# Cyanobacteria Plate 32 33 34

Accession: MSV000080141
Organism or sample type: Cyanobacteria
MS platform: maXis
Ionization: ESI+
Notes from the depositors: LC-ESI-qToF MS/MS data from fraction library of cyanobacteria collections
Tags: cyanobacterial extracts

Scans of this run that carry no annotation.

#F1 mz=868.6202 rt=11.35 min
868.6158:100
607.3996:70
447.2926:65
665.4453:62
549.3644:60
679.4598:58
621.4202:52
115.0761:49
767.5145:47
563.3760:46
161.1162:43
505.3333:42
781.5276:40
173.1169:40
389.2519:38
157.1022:34
175.1340:34
677.4443:34
723.4861:33
724.4902:30
839.5688:30
864.5918:29
864.2661:29
651.4275:28
864.9373:28
737.5011:28
491.3194:27
313.1975:27

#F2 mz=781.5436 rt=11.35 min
651.4321:100
709.4684:95
117.0925:74
767.5098:65
219.1558:63
593.3893:61
607.4100:56
753.4990:56
491.3266:54
549.3600:54
475.3064:53
781.5447:53
172.1049:52
115.0759:50
723.4849:50
695.4536:50
179.1183:47
103.0743:44
549.4392:43
205.1416:42
419.2595:42
665.4539:42
447.2916:42
637.4158:41
608.4009:41
606.3844:40
679.4578:40
497.3173:40

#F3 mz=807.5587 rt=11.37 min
807.5604:100
233.1730:94
767.5059:75
806.0353:74
804.2070:64
593.3834:63
563.3745:58
804.5481:57
794.7858:56
433.2757:47
779.5196:45
805.7829:44
175.1315:43
477.2995:41
117.0922:41
389.2508:41
781.5178:41
549.3617:40
805.5658:40
491.3262:39
710.4662:38
805.8990:37
115.0739:36
651.4296:35
709.4658:35
208.1367:34
550.3594:32
607.3982:32

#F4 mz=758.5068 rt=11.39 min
758.5071:100
756.7610:30
607.4048:29
549.3615:21
115.0741:19
665.4402:18
755.5174:18
447.2913:15
535.3438:15
755.8411:14
723.4811:13
756.0242:13
175.1312:12
505.3342:12
117.0912:12
491.3187:12
593.3885:11
751.7704:11
594.3861:11
579.3726:10
753.2746:10
753.5116:10
179.1151:10
755.7775:10
679.4616:10
233.1736:9
208.1374:9
433.2782:9

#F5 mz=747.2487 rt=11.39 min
747.2484:100
607.3981:29
745.0177:25
161.1164:23
665.4485:21
709.4745:21
491.3172:18
651.4276:18
157.1025:17
389.2509:17
549.3591:17
744.7594:17
744.5035:16
744.2593:16
743.9852:15
621.4177:15
535.3428:15
173.1177:15
742.0096:14
637.4171:14
555.3495:14
266.1818:14
741.5039:13
475.2985:13
745.5016:13
743.7492:13
540.3543:13
505.3361:12

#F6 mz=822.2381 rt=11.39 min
822.2401:100
820.5527:86
820.2968:76
563.3755:53
621.4142:42
820.0468:42
819.9228:37
389.2521:35
447.2943:35
819.3019:34
607.4011:31
665.4435:30
679.4601:27
819.5665:26
549.3582:26
117.0921:26
819.8105:25
819.0632:25
505.3325:24
818.8080:23
818.8993:23
782.5413:22
651.4204:22
331.2101:21
737.4960:20
796.5432:20
781.5307:19
491.3146:18

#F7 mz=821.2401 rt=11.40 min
821.2418:100
505.3339:83
819.5513:74
819.3077:73
621.4196:71
817.8123:70
819.0576:62
389.2509:60
591.4956:57
737.5021:56
723.4870:54
592.4960:52
563.3787:52
818.5296:52
175.1313:49
817.5140:45
117.0903:44
564.3792:43
679.4550:41
665.4465:41
447.2903:39
549.3603:38
233.1749:34
607.3967:34
173.1170:34
619.4067:33
593.3830:31
433.2774:31

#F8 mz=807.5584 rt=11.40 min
807.5550:100
175.1328:55
389.2505:55
805.9006:44
115.0748:44
665.4479:43
804.8815:36
549.3619:35
491.3189:35
375.2335:34
157.1223:34
564.3795:31
695.4479:31
804.2183:29
563.3796:28
505.3390:27
475.3033:27
735.4837:26
550.3641:25
651.4291:25
621.4177:25
800.5405:25
803.8784:25
492.3314:24
562.3627:24
801.9159:23
179.1211:23
173.1154:23

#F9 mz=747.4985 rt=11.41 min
747.4986:100
745.7603:22
665.4434:18
433.2768:18
651.4274:16
607.4000:15
447.2895:15
535.3419:15
709.4685:14
593.3879:13
482.3124:13
491.3193:12
594.3868:12
115.0737:12
233.1723:11
161.1171:11
710.4661:11
505.3339:11
621.4183:11
666.4518:11
117.0904:11
453.2891:10
741.7491:10
219.1611:10
417.2676:10
183.0996:10
389.2502:10
549.3564:9

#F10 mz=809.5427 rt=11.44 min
809.5438:100
807.5597:46
117.0910:36
807.8903:36
807.2303:32
607.4020:23
233.1758:18
389.2527:18
433.2774:17
608.4014:15
621.4197:15
175.1329:15
794.7815:14
549.3569:14
563.3742:14
491.3199:14
173.1152:14
781.5248:14
651.4324:14
143.1056:13
447.2903:12
723.4905:12
637.4237:12
782.5328:12
550.3688:11
665.4425:11
709.4667:11
767.5060:10

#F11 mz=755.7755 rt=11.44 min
607.4028:100
695.4545:95
593.3865:94
491.3180:91
549.3583:84
651.4279:84
665.4391:81
755.7689:72
723.4824:71
679.4595:67
447.2923:65
402.2589:64
751.5296:63
433.2773:62
266.1777:62
161.1174:59
753.5204:58
117.0910:57
709.4774:56
621.4137:55
637.4133:51
753.1870:49
677.4615:48
753.0082:47
115.0753:45
752.5210:45
722.4797:43
504.3231:43

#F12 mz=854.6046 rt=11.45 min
563.3756:100
117.0908:97
852.2327:90
679.4600:86
607.3997:85
505.3324:83
115.0757:81
737.5001:80
852.9119:79
447.2913:79
491.3159:72
854.6044:71
665.4424:69
852.5739:66
621.4182:63
175.1337:63
389.2488:61
850.9291:56
549.3608:56
173.1173:54
850.2556:53
781.5316:53
723.4846:53
331.2081:52
161.1190:51
564.3763:49
219.1581:48
651.4297:47
